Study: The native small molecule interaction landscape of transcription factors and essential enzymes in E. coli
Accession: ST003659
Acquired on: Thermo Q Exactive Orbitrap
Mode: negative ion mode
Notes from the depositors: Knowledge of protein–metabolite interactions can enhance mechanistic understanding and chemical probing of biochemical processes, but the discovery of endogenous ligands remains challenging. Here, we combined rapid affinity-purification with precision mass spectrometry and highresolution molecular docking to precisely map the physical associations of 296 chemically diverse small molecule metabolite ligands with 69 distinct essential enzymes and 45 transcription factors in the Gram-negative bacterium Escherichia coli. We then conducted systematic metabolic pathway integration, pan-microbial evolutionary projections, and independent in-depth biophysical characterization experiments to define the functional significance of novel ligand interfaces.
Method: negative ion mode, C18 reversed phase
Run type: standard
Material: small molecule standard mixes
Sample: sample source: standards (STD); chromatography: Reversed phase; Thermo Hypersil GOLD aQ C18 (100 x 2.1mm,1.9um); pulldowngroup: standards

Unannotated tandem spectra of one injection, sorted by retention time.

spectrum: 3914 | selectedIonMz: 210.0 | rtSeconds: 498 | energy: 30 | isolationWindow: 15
ProductMz | int [%]
:-: | :-:
57.0 | 8
59.0 | 6
93.0 | 6
97.1 | 5
121.0 | 5
133.0 | 5
144.0 | 32
148.9 | 5
169.0 | 67
170.0 | 6
171.0 | 6
171.0 | 5
178.9 | 5
181.0 | 10
183.0 | 100
184.0 | 11
185.0 | 10
197.0 | 10
198.0 | 41
199.0 | 4
201.0 | 6
204.0 | 15
207.0 | 8
207.1 | 8

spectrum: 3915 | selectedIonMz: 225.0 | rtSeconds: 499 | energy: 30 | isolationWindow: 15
ProductMz | int [%]
:-: | :-:
57.0 | 5
59.0 | 5
87.0 | 5
103.0 | 17
105.0 | 4
119.0 | 9
131.0 | 48
132.0 | 6
133.0 | 18
136.9 | 5
147.0 | 22
153.0 | 23
159.0 | 26
161.0 | 9
164.9 | 5
165.0 | 5
167.0 | 26
181.0 | 20
194.9 | 6
195.0 | 25
196.0 | 5
196.9 | 5
197.0 | 100
198.0 | 12
199.0 | 7

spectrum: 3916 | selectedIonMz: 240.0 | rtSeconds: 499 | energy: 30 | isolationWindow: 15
ProductMz | int [%]
:-: | :-:
57.0 | 4
59.0 | 4
87.0 | 12
119.0 | 22
133.0 | 7
147.0 | 100
151.0 | 9
175.0 | 70
181.0 | 10
196.9 | 7
209.0 | 15
211.0 | 5

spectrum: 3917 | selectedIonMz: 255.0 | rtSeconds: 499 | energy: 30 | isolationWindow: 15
ProductMz | int [%]
:-: | :-:
57.0 | 2
59.0 | 2
73.0 | 1
87.0 | 3
89.0 | 2
93.0 | 2
99.0 | 1
103.0 | 11
104.0 | 1
117.0 | 8
118.0 | 1
119.0 | 2
121.0 | 5
121.0 | 1
123.0 | 3
131.0 | 20
132.0 | 2
133.0 | 4
145.0 | 1
148.9 | 1
159.0 | 5
161.0 | 2
175.0 | 1
185.0 | 1
189.0 | 3
203.0 | 3
205.0 | 1
213.0 | 1
215.0 | 2
217.0 | 2
225.0 | 1
231.0 | 3
232.0 | 1
250.1 | 1
255.2 | 4
255.2 | 100

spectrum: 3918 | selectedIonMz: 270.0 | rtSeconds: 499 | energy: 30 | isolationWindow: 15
ProductMz | int [%]
:-: | :-:
57.0 | 7
59.0 | 6
62.0 | 8
87.0 | 13
97.0 | 39
97.1 | 7
103.0 | 42
104.0 | 4
105.0 | 9
115.0 | 4
117.0 | 12
119.0 | 12
121.0 | 10
121.0 | 5
121.0 | 10
123.0 | 7
127.1 | 9
131.0 | 100
132.0 | 12
133.0 | 30
134.0 | 17
136.9 | 5
147.0 | 40
148.9 | 6
150.9 | 4
159.0 | 61
160.0 | 7
161.0 | 16
175.0 | 24
220.9 | 5
234.9 | 4
247.0 | 6
248.9 | 5
265.1 | 26
269.2 | 9
269.2 | 13

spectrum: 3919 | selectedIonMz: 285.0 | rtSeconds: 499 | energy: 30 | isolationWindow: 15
ProductMz | int [%]
:-: | :-:
103.0 | 10
119.0 | 16
131.0 | 51
132.0 | 8
133.0 | 19
147.0 | 100
159.0 | 23
161.0 | 12
175.0 | 72
248.9 | 4
253.0 | 5
281.2 | 7
283.3 | 93
284.3 | 20
285.0 | 14

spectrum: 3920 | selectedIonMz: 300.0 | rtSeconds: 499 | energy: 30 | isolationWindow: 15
ProductMz | int [%]
:-: | :-:
119.0 | 14
147.0 | 100
164.9 | 5
175.0 | 81
297.2 | 5

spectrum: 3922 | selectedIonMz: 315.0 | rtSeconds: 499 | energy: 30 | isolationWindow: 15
ProductMz | int [%]
:-: | :-:
57.0 | 12
59.0 | 5
62.0 | 10
87.0 | 10
97.0 | 5
97.1 | 4
99.0 | 8
113.0 | 5
119.0 | 14
147.0 | 56
151.0 | 11
175.0 | 61
178.9 | 10
183.0 | 54
184.0 | 8
189.0 | 5
191.9 | 6
311.2 | 100
311.3 | 9
312.2 | 21
313.2 | 9

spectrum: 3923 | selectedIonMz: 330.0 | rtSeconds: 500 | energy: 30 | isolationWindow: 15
ProductMz | int [%]
:-: | :-:
57.0 | 7
69.0 | 40
87.0 | 10
97.1 | 4
147.0 | 8
167.0 | 24
183.0 | 52
184.0 | 7
311.3 | 6
325.2 | 100
325.3 | 5
326.2 | 25
327.2 | 6
327.3 | 53
328.3 | 9

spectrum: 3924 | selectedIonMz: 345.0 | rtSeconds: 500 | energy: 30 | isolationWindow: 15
ProductMz | int [%]
:-: | :-:
57.0 | 24
59.0 | 13
71.0 | 10
80.0 | 6
87.0 | 20
95.0 | 6
103.0 | 8
113.1 | 10
119.0 | 11
131.0 | 19
133.0 | 14
147.0 | 29
149.0 | 6
151.0 | 10
161.0 | 10
175.0 | 14
181.0 | 6
183.0 | 75
184.0 | 10
195.0 | 10
220.9 | 11
248.9 | 10
255.0 | 18
266.9 | 9
283.0 | 10
284.0 | 11
296.9 | 8
310.9 | 10
315.1 | 10
316.1 | 6
324.9 | 7
339.2 | 100
339.3 | 14
339.3 | 23
340.2 | 22
343.3 | 13

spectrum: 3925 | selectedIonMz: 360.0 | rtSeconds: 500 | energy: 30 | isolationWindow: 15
ProductMz | int [%]
:-: | :-:
57.0 | 13
59.0 | 8
87.0 | 22
97.0 | 11
97.1 | 11
119.0 | 15
131.0 | 44
132.0 | 6
133.0 | 33
136.9 | 11
147.0 | 100
159.0 | 30
161.0 | 22
164.9 | 16
175.0 | 51
181.0 | 14
181.0 | 13
195.0 | 12
204.9 | 7
209.0 | 17
220.9 | 16
223.0 | 6
234.9 | 16
238.9 | 11
250.9 | 8
253.0 | 6
264.9 | 6
266.9 | 9
276.9 | 15
297.2 | 6
310.9 | 8
311.0 | 9
324.9 | 10
339.0 | 17
353.3 | 16
354.3 | 6

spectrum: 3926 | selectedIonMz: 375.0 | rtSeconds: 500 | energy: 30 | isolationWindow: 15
ProductMz | int [%]
:-: | :-:
57.0 | 6
87.0 | 6
97.1 | 5
119.0 | 9
147.0 | 100
175.0 | 95
196.9 | 5
210.1 | 4
211.0 | 4
220.9 | 5
236.9 | 7
264.9 | 9
304.9 | 13
311.2 | 5

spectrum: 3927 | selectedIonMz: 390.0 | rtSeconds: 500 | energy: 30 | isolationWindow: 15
ProductMz | int [%]
:-: | :-:
57.0 | 60
59.0 | 19
71.0 | 19
83.0 | 30
87.0 | 68
91.8 | 15
95.0 | 25
97.1 | 50
99.0 | 20
103.0 | 18
113.1 | 24
117.0 | 17
119.0 | 33
125.1 | 17
131.0 | 37
133.0 | 36
147.0 | 95
149.0 | 23
175.0 | 41
196.9 | 22
222.9 | 17
234.9 | 20
236.9 | 57
250.9 | 19
264.9 | 100
280.9 | 28
294.9 | 18
325.2 | 28
326.9 | 31
339.0 | 19
340.9 | 20
341.3 | 19
354.9 | 17
369.2 | 18
385.2 | 20
387.2 | 20

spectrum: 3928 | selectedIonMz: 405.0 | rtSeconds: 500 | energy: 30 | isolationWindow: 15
ProductMz | int [%]
:-: | :-:
57.0 | 26
59.0 | 17
73.0 | 9
83.0 | 9
87.0 | 21
95.0 | 7
97.1 | 20
99.0 | 12
103.0 | 19
113.1 | 9
117.0 | 14
119.0 | 12
121.0 | 9
131.0 | 49
133.0 | 16
136.9 | 16
147.0 | 100
149.0 | 17
159.0 | 22
161.0 | 24
164.9 | 13
166.9 | 7
175.0 | 82
220.9 | 7
232.9 | 9
234.9 | 7
236.9 | 6
238.9 | 6
247.0 | 9
248.9 | 20
250.9 | 12
275.0 | 13
276.9 | 7
278.9 | 12
288.9 | 13
305.6 | 6

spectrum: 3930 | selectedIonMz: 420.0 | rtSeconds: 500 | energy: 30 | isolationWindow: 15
ProductMz | int [%]
:-: | :-:
57.0 | 8
83.0 | 8
87.0 | 9
119.0 | 12
131.0 | 17
133.0 | 13
136.9 | 5
147.0 | 92
159.0 | 12
161.0 | 15
164.9 | 5
175.0 | 100
220.9 | 5
248.9 | 9
276.9 | 19
288.9 | 7
304.9 | 8

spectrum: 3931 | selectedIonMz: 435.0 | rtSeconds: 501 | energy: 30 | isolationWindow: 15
ProductMz | int [%]
:-: | :-:
97.1 | 5
119.0 | 5
147.0 | 90
175.0 | 100
264.9 | 8
304.9 | 22

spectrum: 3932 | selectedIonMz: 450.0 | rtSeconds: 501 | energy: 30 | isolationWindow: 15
ProductMz | int [%]
:-: | :-:
57.0 | 38
59.0 | 16
62.0 | 14
73.0 | 12
74.3 | 9
83.0 | 13
83.2 | 9
87.0 | 31
95.0 | 14
97.1 | 29
99.0 | 13
109.1 | 9
119.0 | 11
131.0 | 10
143.1 | 9
147.0 | 83
175.0 | 100
178.9 | 13
183.0 | 10
184.6 | 9
222.9 | 9
223.8 | 9
234.9 | 22
236.9 | 12
250.9 | 11
264.9 | 30
278.9 | 12
308.9 | 11
325.2 | 8
336.9 | 14
339.0 | 22
354.9 | 19
382.9 | 12
385.2 | 11
400.1 | 10
426.5 | 9

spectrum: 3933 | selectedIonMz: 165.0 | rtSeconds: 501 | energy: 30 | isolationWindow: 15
ProductMz | int [%]
:-: | :-:
69.0 | 100
103.0 | 24
105.0 | 6
119.0 | 5
131.0 | 27
133.0 | 10

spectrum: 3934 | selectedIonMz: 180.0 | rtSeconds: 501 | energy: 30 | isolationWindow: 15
ProductMz | int [%]
:-: | :-:
119.0 | 58
147.0 | 100
175.0 | 5

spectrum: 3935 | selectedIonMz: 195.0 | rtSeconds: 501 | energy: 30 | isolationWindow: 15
ProductMz | int [%]
:-: | :-:
57.0 | 12
59.0 | 9
62.0 | 28
73.0 | 6
77.0 | 4
83.0 | 4
85.0 | 5
87.0 | 11
109.0 | 8
111.1 | 4
113.1 | 4
119.0 | 5
123.0 | 10
125.1 | 7
129.1 | 4
135.0 | 4
135.1 | 4
153.0 | 15
154.9 | 22
155.1 | 16
161.0 | 18
165.0 | 6
167.0 | 7
169.0 | 100
170.0 | 8
177.9 | 4
183.0 | 24
187.0 | 5
191.1 | 8
195.1 | 5
195.1 | 5

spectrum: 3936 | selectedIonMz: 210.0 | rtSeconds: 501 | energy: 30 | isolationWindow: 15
ProductMz | int [%]
:-: | :-:
57.0 | 9
59.0 | 7
73.0 | 5
87.0 | 6
93.0 | 7
97.1 | 5
109.0 | 4
119.0 | 4
121.0 | 6
125.1 | 4
133.0 | 5
144.0 | 34
148.9 | 5
169.0 | 76
170.0 | 8
171.0 | 5
171.0 | 6
171.1 | 5
181.0 | 11
183.0 | 100
184.0 | 13
185.0 | 8
197.0 | 14
198.0 | 41
201.0 | 10
204.0 | 19
207.0 | 11
207.1 | 7

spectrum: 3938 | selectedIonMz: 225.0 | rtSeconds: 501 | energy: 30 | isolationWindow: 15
ProductMz | int [%]
:-: | :-:
57.0 | 5
87.0 | 5
103.0 | 14
119.0 | 10
131.0 | 44
132.0 | 6
133.0 | 20
147.0 | 22
153.0 | 23
159.0 | 27
160.0 | 4
161.0 | 8
164.9 | 5
167.0 | 25
181.0 | 17
194.9 | 4
195.0 | 24
196.0 | 4
197.0 | 100
198.0 | 11
199.0 | 7

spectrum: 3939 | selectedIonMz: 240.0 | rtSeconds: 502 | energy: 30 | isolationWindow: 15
ProductMz | int [%]
:-: | :-:
59.0 | 5
87.0 | 13
119.0 | 22
133.0 | 6
147.0 | 100
151.0 | 11
175.0 | 67
181.0 | 11
196.9 | 9
209.0 | 16
211.0 | 6

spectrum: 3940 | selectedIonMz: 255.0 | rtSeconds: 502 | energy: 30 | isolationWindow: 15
ProductMz | int [%]
:-: | :-:
57.0 | 2
59.0 | 2
62.0 | 1
75.0 | 1
87.0 | 4
89.0 | 3
93.0 | 3
97.1 | 2
99.0 | 1
103.0 | 13
104.0 | 1
105.0 | 2
113.0 | 1
115.0 | 1
117.0 | 9
121.0 | 5
122.9 | 2
131.0 | 19
132.0 | 2
133.0 | 4
147.0 | 2
148.9 | 2
159.0 | 5
161.0 | 1
175.0 | 2
189.0 | 3
195.0 | 1
197.0 | 1
213.0 | 1
215.0 | 2
217.0 | 1
225.0 | 1
231.0 | 4
232.0 | 2
255.2 | 5
255.2 | 100

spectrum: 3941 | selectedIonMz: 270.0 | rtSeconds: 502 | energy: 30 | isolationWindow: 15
ProductMz | int [%]
:-: | :-:
57.0 | 7
59.0 | 8
62.0 | 7
87.0 | 12
97.0 | 38
97.1 | 7
103.0 | 42
104.0 | 4
105.0 | 8
117.0 | 13
119.0 | 12
121.0 | 6
121.0 | 5
121.0 | 7
123.0 | 6
127.1 | 11
131.0 | 100
132.0 | 14
133.0 | 29
134.0 | 17
136.9 | 5
147.0 | 44
148.9 | 6
150.9 | 5
159.0 | 58
160.0 | 6
161.0 | 15
175.0 | 21
220.9 | 6
232.9 | 6
247.0 | 6
248.9 | 5
265.1 | 24
269.2 | 8
269.2 | 11

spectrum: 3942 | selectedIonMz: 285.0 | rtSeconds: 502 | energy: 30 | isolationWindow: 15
ProductMz | int [%]
:-: | :-:
103.0 | 11
119.0 | 16
131.0 | 43
132.0 | 6
133.0 | 19
136.9 | 7
147.0 | 97
159.0 | 22
160.0 | 4
161.0 | 11
175.0 | 77
248.9 | 6
253.0 | 4
276.9 | 6
281.2 | 9
283.3 | 100
284.3 | 22
285.0 | 13

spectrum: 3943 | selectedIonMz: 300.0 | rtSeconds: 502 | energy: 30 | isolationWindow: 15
ProductMz | int [%]
:-: | :-:
119.0 | 15
147.0 | 100
175.0 | 70
297.2 | 5

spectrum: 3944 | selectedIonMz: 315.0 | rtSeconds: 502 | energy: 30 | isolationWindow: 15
ProductMz | int [%]
:-: | :-:
57.0 | 9
59.0 | 4
62.0 | 7
87.0 | 8
97.0 | 4
99.0 | 10
113.0 | 5
119.0 | 11
147.0 | 53
151.0 | 9
175.0 | 52
178.9 | 8
183.0 | 56
184.0 | 7
191.9 | 5
311.2 | 100
311.3 | 6
312.2 | 18
313.2 | 8

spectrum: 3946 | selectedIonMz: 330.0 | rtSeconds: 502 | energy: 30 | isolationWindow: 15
ProductMz | int [%]
:-: | :-:
57.0 | 9
59.0 | 5
69.0 | 38
87.0 | 13
97.1 | 4
99.0 | 5
143.1 | 4
147.0 | 6
167.0 | 22
183.0 | 67
184.0 | 9
325.2 | 100
326.2 | 20
327.3 | 46
328.3 | 13

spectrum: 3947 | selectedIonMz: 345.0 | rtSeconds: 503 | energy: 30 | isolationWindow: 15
ProductMz | int [%]
:-: | :-:
57.0 | 24
59.0 | 13
87.0 | 26
95.0 | 8
97.0 | 6
97.1 | 10
99.0 | 6
113.1 | 7
119.0 | 6
119.0 | 6
121.0 | 7
131.0 | 19
133.0 | 12
147.0 | 30
149.0 | 7
151.0 | 6
161.0 | 6
175.0 | 13
181.0 | 10
183.0 | 78
220.9 | 9
238.9 | 7
248.9 | 10
255.0 | 17
266.9 | 10
283.0 | 6
284.0 | 10
310.9 | 9
315.1 | 12
339.2 | 100
339.3 | 22
339.3 | 19
340.2 | 26
341.2 | 8
343.3 | 15
344.3 | 7
